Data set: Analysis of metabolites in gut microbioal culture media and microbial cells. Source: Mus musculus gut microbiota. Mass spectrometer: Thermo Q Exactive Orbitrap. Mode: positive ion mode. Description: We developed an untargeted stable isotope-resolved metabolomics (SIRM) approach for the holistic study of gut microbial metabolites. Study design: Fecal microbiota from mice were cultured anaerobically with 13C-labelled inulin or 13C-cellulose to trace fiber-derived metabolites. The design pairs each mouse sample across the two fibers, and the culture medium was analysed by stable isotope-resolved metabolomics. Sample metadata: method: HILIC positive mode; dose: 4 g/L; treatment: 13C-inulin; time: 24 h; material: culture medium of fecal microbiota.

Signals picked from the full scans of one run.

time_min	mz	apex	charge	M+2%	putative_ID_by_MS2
1.03	139.123	7.1e7	-	-
1.03	111.092	3.5e7	-	-	C6H11N2+
1.03	113.107	2.9e7	-	-
1.03	114.091	1.1e7	-	-
1.12	74.097	1.5e8	-	-
1.42	74.097	2.8e7	-	-
1.75	74.097	1.1e7	-	-
2.00	299.258	3.0e7	1	3
2.00	271.226	1.2e7	1	-	C16H31O3+
2.00	281.247	9.7e6	1	-	C18H33O2+
2.00	316.284	9.4e6	1	-	C18H38NO3+
2.03	260.168	2.1e7	1	4
2.07	598.180	7.1e7	1	33
2.07	524.161	6.1e7	1	25
2.07	610.183	3.8e7	1	37
2.07	536.165	1.1e7	1	24
2.07	429.088	8.8e6	1	19
2.10	684.202	2.3e7	1	46
2.10	595.348	1.2e7	1	7
2.12	391.284	2.4e7	1	93
2.12	593.332	1.5e7	1	-
2.14	223.063	8.7e6	-	-
2.17	410.326	2.4e7	1	4	C24H44NO4+
2.17	357.278	1.8e7	1	-
2.22	190.089	1.8e7	1	-	C8H16NO2S+
2.22	432.237	1.2e7	1	-
2.24	387.180	4.5e7	1	4
2.24	404.206	3.5e7	1	4	C22H30NO6+
2.24	224.074	1.4e7	1	-	C11H14NO2S+
2.24	149.023	1.4e7	-	-	C8H5O3+
2.24	316.211	1.2e7	1	-
2.24	188.074	8.9e6	-	-
2.24	305.185	8.5e6	1	-
2.26	231.170	1.7e7	1	-
2.29	534.291	8.3e6	1	-	C26H40N5O7+
2.31	366.213	2.5e7	1	4
2.31	176.074	2.0e7	1	7
2.31	263.139	1.9e7	-	-
2.31	326.207	1.6e7	-	-
2.31	116.071	1.4e7	-	-	C5H10NO2+
2.31	316.186	1.3e7	-	-
2.31	431.169	1.2e7	-	-
2.31	242.113	1.2e7	-	-
2.31	360.191	9.9e6	1	-
2.31	281.098	9.9e6	1	20
2.31	329.181	8.8e6	-	-
2.33	229.154	4.6e7	1	-
2.33	227.102	1.7e7	1	-
2.33	162.058	1.3e7	1	-
2.33	315.043	1.0e7	1	-
2.33	219.134	8.4e6	-	-
2.36	214.050	2.3e7	1	-
2.36	215.139	2.3e7	1	-	C10H19N2O3+
2.36	280.193	1.9e7	-	-
2.36	227.141	1.5e7	-	-
2.36	220.118	1.5e7	1	24	C9H18NO5+
2.38	179.047	6.9e7	1	5
2.38	146.027	1.4e7	1	14
2.38	178.044	1.3e7	-	-
2.38	150.049	1.2e7	-	-
2.38	148.043	8.4e6	1	-
2.41	211.144	9.4e7	1	-
2.41	197.128	5.6e7	1	-
2.41	242.149	2.2e7	1	-
2.41	278.178	9.9e6	-	-
2.41	296.188	9.2e6	-	-
2.41	225.123	8.6e6	1	-	C11H17N2O3+
2.43	229.100	8.1e7	1	4	C10H17N2O2S+
2.43	245.128	5.6e7	1	-
2.43	230.113	3.2e7	1	3
2.43	181.097	1.9e7	1	-
2.45	264.198	8.9e6	-	-
2.50	251.150	1.8e8	1	1
2.50	261.123	1.2e8	1	1	cyclo(tyrosyl-prolyl), C14H16N2O3 [M+H]+
2.50	238.099	3.8e7	1	29	C13H16ClNO [M+H]+
2.50	169.097	3.3e7	1	-
2.50	192.159	2.6e7	1	-	Triisopropanolamine, C9H21NO3 [M+H]+
2.50	228.134	1.7e7	1	-	C10H18N3O3+
2.50	255.145	1.3e7	1	-	C11H19N4O3+
2.53	199.107	3.2e7	1	-
2.53	238.118	9.3e6	1	-
2.55	235.119	1.9e8	1	1	C11H15N4O2+
2.55	237.134	1.1e7	1	-
2.55	134.027	1.0e7	1	-
2.60	144.048	4.3e7	1	4
2.62	123.055	6.3e7	-	-
2.62	130.050	2.9e7	1	-
2.62	185.092	2.0e7	1	-	C8H13N2O3+
2.62	212.103	1.6e7	1	-
2.62	155.081	1.2e7	1	-
2.62	167.093	1.2e7	1	-
2.69	141.066	3.2e8	1	-
2.69	123.055	8.6e7	1	-
2.76	169.097	1.7e7	-	-
2.81	74.097	2.2e7	-	-
2.88	166.086	7.4e7	1	1
2.88	120.081	3.9e7	1	-	C8H10N+
3.14	86.097	1.4e7	-	-
3.26	86.097	1.9e7	-	-
3.36	86.097	1.8e7	-	-
3.60	190.089	3.2e7	1	5	C8H16NO2S+
3.62	224.074	3.8e7	1	5	C11H14NO2S+
3.62	74.097	3.3e7	-	-
3.62	86.097	2.3e7	-	-
3.71	138.091	9.8e6	1	-
3.71	391.283	9.4e6	1	5	12-Ketolithocholic acid, C24H38O4 [M+H]+
3.76	192.159	9.6e6	1	-	C9H22NO3+
3.79	231.170	4.7e7	1	-	C11H23N2O3+
3.79	188.074	2.0e7	1	-	C8H14NO2S+
3.79	122.097	8.8e6	1	-
3.81	176.074	8.7e7	1	8
3.81	90.055	1.7e7	-	-
3.81	209.058	1.0e7	-	-
3.81	180.087	9.6e6	-	-
3.83	221.110	6.7e7	1	5
3.83	110.060	1.2e7	-	-
3.83	122.127	8.5e6	-	-
3.86	235.119	7.0e8	1	-
3.86	251.150	6.6e8	1	1
3.86	261.123	8.8e7	1	-
3.86	242.149	8.4e7	1	-
3.86	228.134	7.0e7	1	-
3.86	237.134	6.4e7	1	-
3.86	315.043	5.4e7	1	4
3.86	167.093	5.0e7	1	10
3.86	269.106	4.6e7	1	-	C11H17N4O2S+
3.86	214.050	3.9e7	1	-
3.86	263.138	3.7e7	1	-
3.86	199.108	3.2e7	1	-
3.86	225.123	3.0e7	1	-	C11H17N2O3+
3.86	211.108	2.5e7	1	-
3.86	214.118	2.5e7	-	-
3.86	360.191	2.3e7	1	-
3.86	285.134	2.2e7	1	-
3.86	412.237	1.7e7	-	-
3.86	132.075	1.6e7	-	-
3.86	226.118	1.5e7	-	-
3.86	242.113	1.4e7	-	-
3.86	414.253	1.4e7	-	-
3.86	202.180	1.3e7	-	-	C11H24NO2+
3.86	197.092	1.2e7	-	-
3.86	236.116	1.1e7	-	-
3.86	328.222	1.0e7	1	-
3.86	355.216	9.8e6	-	-
3.86	137.107	9.7e6	-	-
3.86	140.082	8.7e6	-	-	C6H10N3O+
3.86	252.147	8.6e6	-	-
3.86	411.234	8.5e6	-	-
3.86	127.087	8.3e6	-	-
3.88	229.154	5.6e7	1	-
3.88	431.169	5.0e7	-	-
3.88	185.092	3.7e7	1	-
3.88	195.076	2.6e7	-	-	C9H11N2O3+
3.88	326.207	2.5e7	1	-
3.88	281.098	2.1e7	1	19
3.88	162.058	1.7e7	-	-
3.88	429.153	1.4e7	-	-
3.88	430.166	1.3e7	-	-
3.88	116.071	1.3e7	-	-
3.88	276.134	1.3e7	1	-	C14H18N3O3+
3.88	213.123	1.1e7	1	-
3.88	155.081	9.7e6	-	-
3.91	255.145	3.3e7	1	5
3.91	238.118	2.6e7	1	-
3.91	242.186	1.2e7	1	7
3.93	179.047	1.6e8	1	4
3.93	212.103	8.2e7	1	-	C9H14N3O3+
3.93	271.096	1.8e7	1	9
3.93	177.032	1.7e7	-	-
3.93	269.089	1.5e7	1	7
3.93	316.186	1.3e7	1	-
3.93	267.083	9.5e6	1	7
3.93	133.042	9.1e6	-	-
3.95	178.044	3.1e7	-	-
3.95	176.037	1.1e7	-	-
3.95	113.071	8.9e6	-	-	C5H9N2O+
4.00	150.112	1.0e7	1	-
4.02	150.049	4.7e7	1	4
4.02	148.043	3.1e7	-	-
4.02	227.081	1.3e7	1	-
4.02	217.010	9.1e6	1	8
4.02	150.077	8.5e6	-	-
4.07	443.242	1.1e7	-	-
4.10	86.097	4.6e7	1	-
4.10	215.139	4.1e7	1	-
4.10	189.123	2.2e7	1	-
4.10	366.213	2.0e7	-	-
4.10	301.129	1.2e7	1	-
4.10	263.138	8.3e6	1	-
4.14	229.154	3.6e7	1	-
4.17	146.027	9.3e7	1	13	C5H8NO2S+
4.17	227.102	5.1e7	1	-
4.17	219.134	4.8e7	1	-	C9H19N2O4+
4.17	209.092	1.7e7	1	-	C10H13N2O3+
4.17	279.133	1.7e7	1	-	C14H19N2O4+
4.17	269.160	1.1e7	1	-
4.17	190.107	1.1e7	1	7	C8H16NO4+
4.17	336.104	9.5e6	1	11
4.17	428.223	9.2e6	-	-
4.17	226.118	8.8e6	1	-
